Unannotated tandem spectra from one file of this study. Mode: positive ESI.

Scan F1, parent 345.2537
87.061[5.4]; 91.055[6.5]; 93.070[15.0]; 102.073[9.5]; 108.080[5.5]; 116.107[15.8]; 117.073[40.3]; 118.072[10.7]; 128.032[5.4]; 129.073[10.8]; 130.105[18.4]; 143.087[6.0]; 145.104[73.4]; 146.106[8.9]; 147.066[100.0]; 147.117[8.6]; 148.068[7.2]; 149.062[10.1]; 163.060[9.3]; 190.107[12.7]; 219.122[34.2]; 220.123[6.0]

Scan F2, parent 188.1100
86.097[100.0]; 87.100[4.8]; 114.128[7.3]; 146.063[8.6]; 188.110[13.6]

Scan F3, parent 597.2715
103.021[6.3]; 129.073[6.4]; 133.050[6.1]; 147.065[30.3]; 149.044[6.6]; 191.092[100.0]; 192.093[13.0]; 193.089[5.7]; 204.099[6.9]; 217.107[32.3]; 218.108[5.1]; 265.110[73.2]; 266.111[14.7]; 267.108[7.2]; 293.141[5.6]; 305.141[17.5]; 306.143[4.6]; 318.149[9.1]; 319.155[5.9]; 367.160[11.7]; 433.205[5.9]; 507.225[5.0]

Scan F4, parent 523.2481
87.056[21.8]; 100.021[10.5]; 103.057[9.3]; 116.053[14.8]; 129.066[17.9]; 147.065[46.0]; 173.086[11.5]; 201.104[15.2]; 202.112[10.0]; 205.107[13.7]; 246.132[10.8]; 269.131[16.3]; 319.157[9.0]; 441.162[100.0]; 442.162[36.2]; 443.160[17.5]; 456.185[41.3]; 457.192[54.8]; 458.191[21.0]; 459.190[10.2]; 485.224[9.8]; 523.248[12.6]

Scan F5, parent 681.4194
91.057[17.7]; 105.070[6.6]; 117.036[16.0]; 119.086[7.9]; 129.036[9.7]; 131.086[10.3]; 143.086[6.7]; 145.101[7.7]; 147.065[14.8]; 149.045[19.3]; 157.101[8.0]; 159.116[7.9]; 253.195[34.7]; 254.199[7.9]; 337.251[13.2]; 343.245[8.1]; 426.293[11.2]; 427.302[100.0]; 428.304[17.7]; 516.342[8.6]; 517.350[18.0]; 681.419[35.1]

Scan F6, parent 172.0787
87.100[2.2]; 91.057[1.5]; 96.081[1.2]; 98.060[7.4]; 98.096[37.4]; 99.100[2.0]; 100.076[2.7]; 103.021[26.5]; 104.022[1.7]; 110.097[5.0]; 116.070[2.3]; 117.037[1.2]; 119.052[1.6]; 126.091[6.5]; 129.037[2.3]; 142.105[3.9]; 144.084[3.6]; 147.083[12.8]; 148.085[1.6]; 160.116[1.9]; 170.099[8.3]; 172.079[100.0]

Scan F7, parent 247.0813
101.023[8.9]; 129.037[2.6]; 147.066[21.9]; 148.066[2.4]; 173.063[100.0]; 174.065[9.0]; 175.061[2.8]; 247.081[16.1]

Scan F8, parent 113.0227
85.048[1.1]; 85.065[3.5]; 85.102[1.3]; 87.063[4.5]; 89.062[1.5]; 90.049[2.1]; 91.055[5.7]; 92.992[2.8]; 93.069[8.7]; 97.047[4.6]; 97.068[4.5]; 98.038[0.7]; 99.081[8.6]; 103.057[2.0]; 105.070[2.1]; 106.044[1.1]; 106.077[3.1]; 107.086[2.8]; 109.101[8.0]; 110.106[2.7]; 111.047[2.0]; 113.023[100.0]

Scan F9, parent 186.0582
85.048[42.8]; 86.061[48.6]; 87.045[16.1]; 93.069[21.2]; 93.095[16.1]; 96.080[16.7]; 98.062[16.7]; 99.062[18.2]; 107.086[36.1]; 111.062[15.4]; 112.075[30.4]; 116.053[32.1]; 117.071[50.1]; 121.100[15.9]; 124.077[20.1]; 129.037[100.0]; 157.103[24.9]; 158.062[79.6]; 171.045[16.1]; 174.094[19.1]; 174.122[23.2]; 186.058[44.5]

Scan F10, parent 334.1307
100.058[23.4]; 117.036[60.1]; 130.032[22.5]; 133.050[9.9]; 146.063[29.2]; 147.066[43.1]; 160.078[39.9]; 161.082[12.6]; 174.095[28.9]; 202.071[52.2]; 203.074[10.2]; 205.107[46.2]; 218.102[100.0]; 219.105[17.4]; 232.118[85.9]; 233.119[16.4]; 233.144[11.8]; 234.115[11.0]; 278.123[10.9]; 292.121[10.3]; 306.136[29.7]; 334.131[45.4]

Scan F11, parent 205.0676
85.101[15.1]; 89.042[16.6]; 93.070[17.1]; 95.085[26.2]; 97.101[36.4]; 101.023[46.9]; 105.070[17.8]; 113.023[21.8]; 115.070[17.5]; 117.037[100.0]; 130.069[13.8]; 133.067[16.6]; 135.116[13.4]; 141.018[42.2]; 143.053[29.6]; 149.045[53.4]; 173.064[15.9]; 177.074[14.5]; 179.088[15.5]; 185.062[52.6]; 193.104[20.5]; 205.068[94.3]

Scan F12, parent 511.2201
103.058[23.7]; 117.036[31.6]; 133.014[15.3]; 147.066[100.0]; 148.066[15.3]; 149.045[24.4]; 157.068[17.1]; 189.076[35.6]; 191.091[22.2]; 205.107[24.7]; 217.107[40.8]; 221.084[10.2]; 257.102[15.0]; 292.133[51.8]; 293.137[12.7]; 305.143[13.4]; 307.157[13.6]; 319.157[17.6]; 347.152[31.2]; 421.170[19.3]; 437.202[15.9]; 511.220[27.9]
